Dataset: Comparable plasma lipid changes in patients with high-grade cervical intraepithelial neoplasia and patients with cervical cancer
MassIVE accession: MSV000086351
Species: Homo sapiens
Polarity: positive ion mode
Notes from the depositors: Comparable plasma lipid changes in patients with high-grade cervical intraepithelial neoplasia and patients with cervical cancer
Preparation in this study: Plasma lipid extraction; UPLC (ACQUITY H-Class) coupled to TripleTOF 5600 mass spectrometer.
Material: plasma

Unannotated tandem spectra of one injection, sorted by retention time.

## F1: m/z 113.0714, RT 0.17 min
m/z 56.054 (I 32)
m/z 57.072 (I 32)
m/z 58.065 (I 32)
m/z 58.069 (I 32)
m/z 67.054 (I 32)
m/z 69.032 (I 32)
m/z 69.037 (I 100)
m/z 69.051 (I 32)
m/z 70.086 (I 32)
m/z 71.065 (I 32)
m/z 71.070 (I 32)
m/z 84.078 (I 32)
m/z 93.065 (I 32)
m/z 113.070 (I 100)

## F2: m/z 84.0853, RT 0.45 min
m/z 84.077 (I 35)
m/z 84.083 (I 100)
m/z 84.086 (I 61)
m/z 84.091 (I 17)
m/z 84.113 (I 4)

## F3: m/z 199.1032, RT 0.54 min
m/z 69.073 (I 14)
m/z 98.974 (I 28)
m/z 111.115 (I 14)
m/z 111.119 (I 11)
m/z 157.099 (I 17)
m/z 157.977 (I 11)
m/z 158.009 (I 61)
m/z 158.012 (I 100)
m/z 158.019 (I 33)

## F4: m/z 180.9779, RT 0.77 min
m/z 98.976 (I 34)
m/z 98.982 (I 24)
m/z 122.981 (I 7)
m/z 139.999 (I 27)
m/z 140.008 (I 20)
m/z 180.975 (I 100)
m/z 180.979 (I 89)

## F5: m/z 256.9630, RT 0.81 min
m/z 173.123 (I 13)
m/z 196.921 (I 9)
m/z 214.956 (I 9)
m/z 256.964 (I 100)

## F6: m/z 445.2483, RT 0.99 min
m/z 59.063 (I 12)
m/z 59.067 (I 12)
m/z 341.019 (I 12)
m/z 429.083 (I 12)
m/z 445.244 (I 100)

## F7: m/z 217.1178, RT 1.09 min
m/z 89.059 (I 10)
m/z 98.974 (I 25)
m/z 157.034 (I 10)
m/z 158.004 (I 25)
m/z 158.011 (I 100)
m/z 217.116 (I 30)

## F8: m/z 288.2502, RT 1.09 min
m/z 57.072 (I 11)
m/z 271.255 (I 55)
m/z 271.261 (I 100)
m/z 271.299 (I 11)
m/z 276.177 (I 11)

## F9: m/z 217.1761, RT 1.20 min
m/z 98.978 (I 19)
m/z 158.009 (I 52)
m/z 158.013 (I 100)
m/z 175.980 (I 9)
m/z 199.170 (I 9)
m/z 217.178 (I 9)

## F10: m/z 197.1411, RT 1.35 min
m/z 85.031 (I 11)
m/z 113.037 (I 22)
m/z 152.921 (I 22)
m/z 155.075 (I 22)
m/z 155.083 (I 45)
m/z 179.106 (I 22)
m/z 197.137 (I 100)

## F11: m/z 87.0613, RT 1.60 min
m/z 59.050 (I 6)
m/z 59.054 (I 12)
m/z 59.063 (I 6)
m/z 69.037 (I 6)
m/z 69.091 (I 6)
m/z 70.035 (I 6)
m/z 87.059 (I 100)

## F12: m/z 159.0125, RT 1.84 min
m/z 98.974 (I 100)
m/z 98.979 (I 48)
m/z 101.105 (I 7)
m/z 159.010 (I 14)
m/z 159.016 (I 10)
